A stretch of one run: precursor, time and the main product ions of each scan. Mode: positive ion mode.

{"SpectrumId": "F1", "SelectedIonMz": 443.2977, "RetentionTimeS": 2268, "m_z": [81.075, 164.009, 189.014, 247.131, 254.106, 348.200, 366.882, 380.179, 400.161, 401.375, 407.976, 409.330, 415.890, 441.186, 441.303, 441.353, 441.386, 441.750, 443.298], "h": [13, 18, 3, 3, 21, 19, 15, 8, 19, 18, 8, 13, 4, 10, 16, 11, 15, 22, 100]}

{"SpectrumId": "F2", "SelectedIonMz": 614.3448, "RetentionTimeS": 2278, "m_z": [104.105, 125.002, 130.837, 146.975, 165.003, 184.067, 199.045, 222.147, 243.151, 260.067, 264.275, 311.862, 341.294, 358.350, 435.091, 487.275, 487.333, 488.284, 489.286, 542.384, 546.353, 546.455, 547.354, 548.363, 596.340, 611.347, 611.362, 612.360], "h": [37, 18, 23, 21, 15, 18, 17, 18, 22, 18, 24, 51, 26, 17, 16, 35, 24, 65, 16, 18, 100, 16, 60, 30, 17, 33, 46, 30]}

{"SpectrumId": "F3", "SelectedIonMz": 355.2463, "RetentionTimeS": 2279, "m_z": [135.005, 184.076, 194.102, 263.255, 264.258, 312.076, 313.300, 331.295, 332.290, 340.367, 346.003, 353.208, 353.253, 353.287, 355.248], "h": [28, 23, 34, 19, 31, 22, 25, 34, 17, 26, 17, 21, 17, 21, 100]}

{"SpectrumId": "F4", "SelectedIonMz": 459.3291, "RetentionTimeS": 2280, "m_z": [210.125, 215.115, 281.046, 287.017, 310.231, 311.967, 315.221, 324.109, 337.161, 355.297, 382.263, 440.300, 443.908, 456.855, 457.284, 457.323, 459.330], "h": [24, 23, 27, 24, 15, 16, 19, 16, 13, 18, 22, 16, 10, 9, 19, 18, 100]}

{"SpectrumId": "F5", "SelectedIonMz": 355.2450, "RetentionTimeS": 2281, "m_z": [85.085, 103.055, 147.082, 157.113, 189.826, 205.912, 227.184, 331.290, 334.086, 339.337, 339.410, 349.318, 353.171, 353.268, 355.243], "h": [3, 18, 20, 21, 3, 28, 6, 6, 15, 12, 5, 14, 16, 20, 100]}

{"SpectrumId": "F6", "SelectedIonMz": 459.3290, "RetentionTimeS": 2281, "m_z": [125.000, 199.095, 205.852, 243.120, 266.274, 272.071, 298.135, 299.067, 307.230, 318.907, 330.202, 336.344, 337.150, 372.759, 423.290, 430.170, 438.300, 455.033, 456.133, 456.321, 457.309, 457.344, 457.535, 459.329], "h": [25, 15, 14, 26, 3, 10, 3, 21, 18, 18, 22, 18, 24, 22, 20, 18, 13, 12, 10, 11, 9, 21, 6, 100]}

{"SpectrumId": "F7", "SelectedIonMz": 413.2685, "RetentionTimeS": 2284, "m_z": [151.153, 184.073, 203.212, 245.124, 261.139, 287.276, 295.237, 301.122, 302.155, 335.228, 350.324, 362.214, 396.346, 400.144, 411.294, 411.399, 413.264], "h": [76, 48, 7, 52, 43, 51, 48, 36, 52, 17, 52, 7, 48, 49, 100, 47, 82]}

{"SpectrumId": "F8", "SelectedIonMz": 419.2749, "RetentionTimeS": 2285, "m_z": [69.060, 120.968, 143.961, 157.020, 192.192, 294.135, 299.210, 330.049, 333.189, 339.215, 349.183, 379.204, 392.689, 400.987, 416.309, 417.337, 419.280], "h": [16, 30, 3, 25, 27, 14, 25, 21, 16, 13, 20, 10, 25, 18, 49, 27, 100]}

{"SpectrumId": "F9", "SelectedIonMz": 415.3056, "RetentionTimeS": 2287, "m_z": [107.084, 149.027, 192.170, 199.168, 280.942, 282.227, 285.742, 297.274, 349.240, 357.019, 357.237, 378.462, 396.355, 399.346, 411.678, 413.269, 413.370, 415.301], "h": [18, 17, 11, 22, 20, 18, 9, 17, 22, 5, 17, 14, 18, 14, 10, 63, 18, 100]}

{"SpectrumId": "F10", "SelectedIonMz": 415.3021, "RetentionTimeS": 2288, "m_z": [204.030, 243.207, 264.871, 297.189, 301.137, 311.203, 324.804, 328.928, 341.858, 359.176, 359.360, 370.325, 395.307, 407.269, 412.361, 413.080, 413.267, 413.295, 415.304], "h": [24, 23, 19, 16, 20, 15, 28, 21, 15, 13, 18, 20, 17, 12, 10, 20, 56, 20, 100]}

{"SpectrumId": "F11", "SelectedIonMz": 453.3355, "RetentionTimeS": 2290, "m_z": [150.055, 204.101, 295.709, 297.737, 300.281, 311.307, 345.322, 364.945, 411.274, 413.271, 416.095, 428.176, 433.260, 435.332, 450.290, 451.291, 453.331], "h": [16, 21, 12, 3, 6, 17, 17, 3, 22, 14, 8, 17, 10, 12, 10, 14, 100]}

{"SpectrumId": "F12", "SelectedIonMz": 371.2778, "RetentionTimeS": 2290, "m_z": [105.091, 184.079, 255.226, 268.257, 272.248, 297.356, 321.190, 324.334, 338.158, 357.154, 368.383, 368.429, 369.158, 369.263, 369.300, 369.349, 369.422, 371.273], "h": [17, 23, 20, 22, 19, 31, 25, 29, 20, 23, 24, 27, 16, 30, 24, 30, 41, 100]}

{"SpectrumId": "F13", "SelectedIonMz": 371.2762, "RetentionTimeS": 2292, "m_z": [141.088, 158.985, 163.004, 249.115, 305.177, 325.337, 368.431, 369.224, 369.257, 369.288, 369.385, 371.273], "h": [36, 9, 8, 31, 22, 30, 31, 31, 44, 26, 36, 100]}

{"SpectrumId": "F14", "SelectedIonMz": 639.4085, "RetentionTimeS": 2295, "m_z": [123.103, 125.001, 133.092, 149.124, 184.072, 189.147, 190.135, 219.169, 220.145, 265.006, 283.261, 305.138, 311.293, 365.221, 371.151, 389.244, 408.279, 431.052, 459.381, 472.321, 520.518, 569.304, 606.913, 629.506, 633.399, 636.419, 637.421, 639.407], "h": [10, 10, 10, 11, 19, 12, 12, 8, 9, 14, 10, 9, 22, 8, 10, 8, 10, 9, 10, 10, 8, 9, 9, 8, 11, 12, 12, 100]}

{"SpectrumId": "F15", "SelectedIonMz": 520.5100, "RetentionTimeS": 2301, "m_z": [80.951, 104.108, 166.055, 184.075, 225.037, 252.277, 265.274, 272.156, 281.059, 283.270, 318.108, 411.815, 461.234, 464.322, 501.319, 502.499, 504.512, 506.336, 517.369, 517.458, 518.367], "h": [37, 43, 38, 89, 39, 42, 100, 22, 42, 25, 37, 41, 29, 62, 47, 53, 29, 35, 96, 46, 62]}

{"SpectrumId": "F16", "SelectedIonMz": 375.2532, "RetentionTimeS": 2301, "m_z": [127.042, 167.053, 176.071, 194.085, 231.896, 278.773, 284.734, 294.302, 304.729, 309.220, 342.244, 347.428, 373.161, 373.261, 375.248], "h": [11, 13, 10, 12, 11, 14, 7, 9, 16, 12, 15, 5, 15, 11, 100]}

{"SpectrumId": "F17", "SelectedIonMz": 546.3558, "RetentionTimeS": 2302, "m_z": [94.877, 104.111, 146.980, 167.112, 184.085, 187.069, 251.229, 266.284, 270.234, 280.815, 285.285, 341.306, 343.308, 372.662, 411.319, 432.276, 465.223, 485.271, 487.277, 488.258, 488.296, 490.286, 511.823, 517.227, 540.806, 543.375, 544.387, 546.351], "h": [18, 27, 18, 27, 27, 24, 17, 21, 23, 24, 18, 23, 23, 24, 17, 19, 19, 18, 29, 26, 37, 18, 24, 18, 19, 24, 17, 100]}

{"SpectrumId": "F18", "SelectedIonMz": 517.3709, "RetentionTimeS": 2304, "m_z": [147.113, 155.011, 198.919, 265.263, 282.273, 289.174, 301.820, 359.243, 372.947, 450.506, 469.302, 479.153, 503.329, 507.868, 514.287, 514.431, 514.801, 515.076, 515.356, 515.407, 515.812, 517.368], "h": [23, 17, 13, 16, 20, 17, 10, 24, 25, 13, 16, 3, 18, 4, 17, 11, 9, 23, 16, 34, 9, 100]}

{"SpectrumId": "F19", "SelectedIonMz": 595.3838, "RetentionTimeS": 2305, "m_z": [173.982, 185.089, 232.083, 279.178, 315.171, 346.324, 396.263, 404.231, 422.941, 444.733, 457.049, 465.252, 479.457, 510.298, 512.227, 514.669, 569.338, 587.293, 591.996, 592.403, 592.461, 592.858, 593.037, 593.328], "h": [31, 90, 84, 73, 65, 51, 51, 57, 63, 94, 51, 57, 51, 65, 61, 63, 24, 39, 57, 100, 39, 73, 37, 57]}

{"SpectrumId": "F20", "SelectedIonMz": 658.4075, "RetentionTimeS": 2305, "m_z": [86.093, 133.083, 145.120, 146.979, 157.107, 175.136, 187.017, 191.138, 191.179, 208.123, 252.169, 264.262, 291.070, 298.183, 301.682, 307.836, 328.202, 347.198, 436.269, 462.276, 475.286, 475.331, 505.311, 510.963, 609.380, 655.411, 655.457, 658.403], "h": [31, 39, 47, 69, 43, 36, 34, 29, 31, 38, 36, 31, 29, 33, 35, 40, 35, 35, 38, 42, 51, 59, 30, 38, 30, 33, 31, 100]}

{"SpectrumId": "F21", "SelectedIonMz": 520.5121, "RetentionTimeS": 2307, "m_z": [184.071, 264.270, 265.271, 280.092, 321.696, 341.298, 371.917, 377.212, 417.288, 477.243, 477.751, 479.247, 492.250, 517.044, 517.371, 517.560, 518.301, 518.331, 518.366, 518.418, 518.469, 518.836], "h": [29, 31, 11, 5, 18, 9, 16, 7, 13, 11, 10, 15, 10, 10, 100, 6, 16, 36, 54, 39, 18, 8]}

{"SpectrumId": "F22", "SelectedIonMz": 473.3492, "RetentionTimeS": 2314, "m_z": [223.795, 274.012, 284.117, 291.841, 295.285, 345.233, 382.297, 403.304, 415.912, 422.385, 437.221, 441.339, 453.308, 458.381, 467.322, 468.117, 470.323, 471.235, 471.333, 473.342], "h": [8, 9, 6, 13, 9, 11, 6, 8, 6, 3, 10, 11, 6, 9, 6, 3, 7, 8, 24, 100]}

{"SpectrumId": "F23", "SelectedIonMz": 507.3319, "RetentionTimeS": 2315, "m_z": [123.101, 137.041, 141.051, 155.013, 215.085, 221.771, 260.125, 264.266, 265.269, 265.956, 298.310, 318.136, 367.330, 369.326, 370.263, 375.308, 381.197, 395.223, 428.517, 435.232, 444.280, 474.454, 492.488, 493.275, 504.309, 505.324, 505.366, 507.328], "h": [8, 8, 10, 12, 8, 9, 9, 11, 7, 8, 8, 7, 14, 8, 8, 9, 12, 11, 9, 7, 9, 10, 11, 7, 15, 18, 9, 100]}

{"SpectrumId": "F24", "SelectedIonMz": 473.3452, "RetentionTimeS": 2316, "m_z": [128.055, 135.000, 139.116, 217.111, 220.756, 359.273, 405.227, 418.284, 419.896, 466.106, 470.271, 470.326, 470.789, 471.199, 471.325, 471.376, 471.790, 473.345], "h": [12, 11, 13, 10, 11, 14, 7, 12, 11, 10, 10, 15, 12, 9, 19, 6, 8, 100]}

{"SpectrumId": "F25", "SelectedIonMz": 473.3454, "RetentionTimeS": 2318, "m_z": [123.002, 132.984, 199.093, 207.834, 218.041, 243.216, 244.085, 271.979, 289.154, 322.014, 343.754, 457.397, 470.327, 470.351, 471.147, 471.329, 471.365, 473.343], "h": [11, 8, 10, 8, 13, 12, 13, 12, 12, 8, 11, 13, 9, 10, 10, 10, 12, 100]}

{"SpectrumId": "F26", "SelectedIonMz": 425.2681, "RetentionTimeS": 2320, "m_z": [127.875, 193.250, 215.094, 216.125, 233.297, 257.247, 259.017, 267.063, 313.202, 333.091, 339.300, 363.659, 366.188, 392.390, 421.880, 425.268], "h": [18, 24, 26, 28, 20, 15, 21, 3, 15, 25, 8, 14, 12, 18, 9, 100]}

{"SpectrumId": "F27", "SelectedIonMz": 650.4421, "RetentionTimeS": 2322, "m_z": [124.997, 132.089, 133.078, 163.070, 177.136, 180.110, 184.073, 184.106, 191.122, 200.129, 209.135, 248.144, 281.689, 302.311, 312.941, 345.208, 366.055, 423.821, 424.260, 444.964, 492.799, 532.267, 572.370, 573.379, 630.701, 647.428, 648.756, 650.445], "h": [25, 21, 20, 26, 23, 27, 86, 21, 48, 31, 32, 30, 29, 27, 25, 35, 27, 31, 21, 22, 28, 21, 21, 24, 25, 58, 23, 100]}

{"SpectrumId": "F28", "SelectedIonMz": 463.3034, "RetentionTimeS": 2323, "m_z": [48.973, 111.042, 127.033, 199.092, 272.947, 287.145, 362.238, 362.287, 367.254, 418.236, 427.390, 453.901, 461.281, 461.383, 463.303], "h": [11, 11, 7, 12, 10, 12, 7, 7, 5, 4, 8, 7, 11, 5, 100]}

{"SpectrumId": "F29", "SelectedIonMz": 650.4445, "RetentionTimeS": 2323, "m_z": [129.092, 144.078, 147.103, 169.079, 172.099, 173.097, 184.071, 185.086, 186.070, 191.121, 193.136, 267.170, 277.838, 279.178, 283.154, 311.290, 394.737, 402.291, 572.352, 582.692, 601.435, 614.344, 630.595, 646.494, 647.438, 648.407, 648.452, 650.444], "h": [18, 17, 18, 13, 16, 16, 100, 14, 15, 21, 16, 18, 12, 18, 16, 16, 21, 16, 14, 18, 13, 15, 14, 13, 20, 16, 13, 60]}

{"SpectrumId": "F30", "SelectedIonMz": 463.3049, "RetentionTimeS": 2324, "m_z": [112.052, 148.978, 174.067, 202.810, 293.201, 337.168, 377.190, 380.449, 421.254, 424.263, 427.464, 435.784, 460.283, 460.372, 461.264, 461.336, 461.388, 463.301], "h": [20, 16, 18, 2, 12, 12, 18, 3, 13, 16, 8, 11, 23, 12, 15, 10, 9, 100]}

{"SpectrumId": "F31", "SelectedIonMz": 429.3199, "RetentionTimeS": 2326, "m_z": [219.205, 220.039, 226.948, 260.032, 311.233, 311.328, 343.189, 357.183, 372.163, 384.379, 426.219, 426.258, 426.284, 427.200, 427.270, 427.306, 427.357, 427.439, 429.314], "h": [3, 24, 24, 22, 17, 32, 14, 29, 18, 23, 17, 18, 32, 26, 14, 54, 23, 9, 100]}

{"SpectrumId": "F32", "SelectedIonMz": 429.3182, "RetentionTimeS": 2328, "m_z": [105.069, 213.046, 226.945, 339.098, 359.167, 373.991, 392.866, 398.788, 413.313, 421.311, 426.280, 427.242, 427.301, 427.373, 429.317], "h": [17, 17, 14, 17, 21, 19, 14, 7, 12, 12, 15, 12, 11, 10, 100]}

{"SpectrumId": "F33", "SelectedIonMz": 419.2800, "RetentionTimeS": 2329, "m_z": [127.039, 137.046, 142.032, 293.126, 297.235, 321.197, 349.242, 399.265, 417.190, 417.231, 417.271, 417.300, 419.276], "h": [40, 60, 25, 27, 29, 18, 24, 24, 20, 31, 31, 50, 100]}

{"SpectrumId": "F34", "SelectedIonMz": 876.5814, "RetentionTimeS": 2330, "m_z": [146.990, 147.987, 166.008, 186.129, 232.140, 245.176, 254.758, 295.199, 443.274, 509.660, 513.253, 625.522, 648.450, 648.683, 695.525, 749.475, 749.519, 751.515, 778.613, 806.553, 808.563, 808.598, 812.590, 816.501, 817.518, 873.652, 874.518, 876.588], "h": [91, 54, 48, 69, 52, 52, 76, 54, 47, 56, 48, 72, 48, 45, 48, 82, 54, 45, 46, 100, 57, 62, 53, 49, 88, 48, 58, 97]}

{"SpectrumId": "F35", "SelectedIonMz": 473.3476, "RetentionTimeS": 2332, "m_z": [121.017, 189.161, 199.137, 261.834, 270.973, 290.976, 330.107, 376.152, 391.312, 417.167, 429.374, 440.000, 454.312, 463.102, 470.306, 471.328, 471.402], "h": [82, 98, 88, 65, 72, 78, 42, 78, 88, 80, 55, 48, 45, 62, 100, 80, 70]}

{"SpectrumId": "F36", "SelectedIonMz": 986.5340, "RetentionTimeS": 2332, "m_z": [146.983, 169.102, 384.248, 521.470, 541.699, 599.508, 601.509, 602.968, 660.549, 667.441, 724.145, 724.515, 727.498, 782.562, 782.645, 783.568, 783.590, 783.689, 795.490, 811.594, 830.579, 836.513, 850.551, 850.746, 876.569, 944.558, 976.710, 986.528], "h": [46, 33, 31, 32, 49, 54, 31, 31, 35, 32, 28, 31, 28, 83, 31, 42, 100, 26, 32, 31, 30, 40, 85, 34, 30, 30, 35, 54]}

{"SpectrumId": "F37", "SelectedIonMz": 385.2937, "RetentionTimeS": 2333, "m_z": [95.059, 210.162, 222.029, 293.726, 304.122, 335.050, 340.205, 365.207, 368.307, 381.948, 383.126, 383.270, 383.276, 385.292], "h": [17, 14, 21, 25, 3, 23, 22, 15, 8, 4, 16, 18, 16, 100]}

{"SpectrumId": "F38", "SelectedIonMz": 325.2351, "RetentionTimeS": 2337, "m_z": [73.965, 218.121, 251.094, 323.029, 323.161, 323.224, 325.233], "h": [33, 33, 20, 17, 28, 18, 100]}

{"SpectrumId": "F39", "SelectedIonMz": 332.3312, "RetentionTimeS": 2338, "m_z": [91.047, 176.101, 193.953, 240.280, 241.267, 265.983, 300.303, 309.091, 327.372, 330.250, 332.332], "h": [36, 31, 31, 38, 12, 36, 26, 23, 31, 61, 100]}

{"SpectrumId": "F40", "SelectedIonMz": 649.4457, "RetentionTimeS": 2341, "m_z": [124.998, 137.128, 174.894, 184.070, 186.124, 216.137, 245.146, 260.168, 264.269, 267.184, 280.257, 282.094, 311.312, 312.956, 352.723, 359.300, 363.261, 394.300, 418.245, 468.803, 493.316, 551.551, 613.508, 614.380, 614.922, 615.395, 647.453, 647.542], "h": [22, 29, 24, 100, 61, 33, 20, 32, 28, 22, 20, 25, 26, 20, 28, 26, 29, 21, 34, 20, 21, 26, 20, 20, 27, 20, 23, 20]}

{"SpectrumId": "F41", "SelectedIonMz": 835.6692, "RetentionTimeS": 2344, "m_z": [146.978, 169.988, 184.073, 185.986, 297.233, 306.203, 424.940, 507.818, 524.679, 598.902, 650.591, 652.598, 653.617, 695.412, 726.508, 774.566, 776.587, 779.618, 782.575, 783.558, 783.745, 802.547, 830.584, 831.570, 832.596, 833.579, 833.646, 835.673], "h": [27, 17, 100, 15, 17, 22, 18, 18, 17, 16, 23, 42, 24, 17, 19, 19, 40, 19, 24, 21, 22, 33, 16, 26, 54, 39, 27, 19]}

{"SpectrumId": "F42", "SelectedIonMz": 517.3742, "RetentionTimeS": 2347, "m_z": [107.845, 155.071, 239.169, 264.273, 285.256, 305.164, 314.996, 409.238, 419.234, 425.659, 431.331, 443.244, 448.349, 453.153, 466.147, 469.364, 473.344, 502.488, 506.423, 514.306, 514.839, 515.340, 515.412, 517.372], "h": [4, 12, 10, 18, 9, 10, 11, 9, 8, 10, 8, 9, 9, 15, 12, 10, 10, 6, 14, 8, 12, 9, 8, 100]}

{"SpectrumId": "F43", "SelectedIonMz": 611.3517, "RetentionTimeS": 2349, "m_z": [146.992, 171.058, 172.107, 188.085, 208.132, 215.138, 252.173, 264.266, 353.335, 383.286, 385.164, 409.345, 410.251, 437.230, 467.194, 481.262, 481.293, 482.331, 527.365, 544.470, 552.302, 579.174, 608.416, 608.483, 609.345, 609.393, 609.479, 611.344], "h": [11, 12, 10, 12, 11, 10, 17, 8, 8, 8, 9, 17, 8, 9, 11, 9, 11, 10, 9, 9, 6, 8, 17, 8, 10, 9, 7, 100]}

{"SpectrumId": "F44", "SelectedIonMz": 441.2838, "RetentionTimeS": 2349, "m_z": [137.130, 175.136, 178.173, 249.907, 273.184, 375.250, 378.261, 427.452, 438.238, 438.758, 438.953, 439.270, 439.336, 441.283], "h": [15, 14, 14, 16, 16, 20, 17, 18, 13, 18, 8, 7, 14, 100]}

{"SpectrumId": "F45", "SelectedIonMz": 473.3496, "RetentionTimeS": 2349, "m_z": [104.983, 165.064, 184.065, 196.077, 214.841, 247.127, 258.102, 267.128, 271.009, 305.177, 413.031, 455.292, 470.328, 471.322], "h": [67, 100, 65, 47, 70, 33, 41, 50, 55, 59, 32, 53, 41, 95]}

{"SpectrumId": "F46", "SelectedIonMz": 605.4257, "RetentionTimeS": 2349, "m_z": [109.940, 111.042, 151.151, 184.068, 184.095, 269.228, 301.157, 311.195, 397.151, 425.260, 441.340, 511.000, 538.589, 550.388, 551.331, 570.374, 571.362, 589.943, 589.987, 596.880, 602.397, 603.298, 603.393, 603.416, 603.496, 603.818, 605.420], "h": [21, 32, 24, 27, 15, 16, 17, 16, 15, 33, 11, 28, 26, 24, 26, 31, 25, 25, 15, 8, 26, 30, 35, 32, 24, 6, 100]}

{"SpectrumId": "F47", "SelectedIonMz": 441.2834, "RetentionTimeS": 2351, "m_z": [133.097, 367.175, 398.119, 407.316, 421.357, 425.403, 438.300, 439.323, 439.508, 441.279], "h": [15, 21, 15, 20, 17, 15, 9, 17, 18, 100]}

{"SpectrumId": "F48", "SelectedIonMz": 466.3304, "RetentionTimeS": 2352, "m_z": [155.002, 256.021, 259.110, 272.833, 273.221, 294.322, 295.328, 295.365, 296.326, 312.316, 334.985, 341.193, 357.234, 391.312, 395.280, 396.906, 401.259, 402.276, 423.286, 425.117, 430.798, 432.252, 448.321, 449.317, 450.325, 463.310, 464.292, 464.328], "h": [59, 51, 30, 54, 42, 100, 68, 54, 47, 55, 61, 38, 31, 31, 24, 42, 42, 97, 50, 38, 42, 34, 92, 54, 31, 84, 58, 24]}

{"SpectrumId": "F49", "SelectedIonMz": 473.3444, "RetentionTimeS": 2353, "m_z": [116.053, 121.006, 156.078, 199.096, 215.095, 218.106, 218.129, 254.239, 290.254, 309.284, 330.947, 344.692, 351.966, 379.434, 386.227, 444.970, 453.297, 454.271, 459.260, 470.092, 471.331, 471.503, 473.344], "h": [12, 7, 8, 11, 9, 12, 15, 11, 9, 11, 5, 5, 4, 8, 10, 8, 10, 6, 10, 11, 14, 5, 100]}

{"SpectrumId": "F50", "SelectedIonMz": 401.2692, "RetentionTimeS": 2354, "m_z": [157.038, 164.032, 172.121, 184.066, 250.269, 282.966, 283.193, 283.254, 283.310, 291.186, 315.154, 339.216, 340.228, 342.362, 380.322, 382.306, 391.466, 398.293, 398.393, 398.472, 399.246, 399.294, 401.266], "h": [10, 17, 17, 14, 13, 12, 8, 3, 10, 17, 5, 11, 8, 16, 14, 10, 4, 15, 5, 11, 15, 14, 100]}

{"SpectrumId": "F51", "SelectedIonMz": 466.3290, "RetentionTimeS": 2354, "m_z": [98.986, 123.135, 155.026, 226.954, 252.865, 256.298, 267.281, 291.974, 294.312, 312.319, 313.332, 333.919, 351.246, 365.101, 367.255, 392.288, 392.336, 401.267, 402.144, 402.266, 403.273, 421.255, 447.233, 449.330, 461.910, 463.303, 464.225, 464.320], "h": [72, 42, 36, 26, 30, 35, 28, 46, 63, 55, 24, 41, 29, 34, 28, 38, 29, 100, 35, 48, 25, 34, 25, 28, 34, 44, 30, 34]}

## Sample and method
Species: Mus musculus
Mass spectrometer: maXis
Material: brain
Study: Autism MIA mouse model 20140808
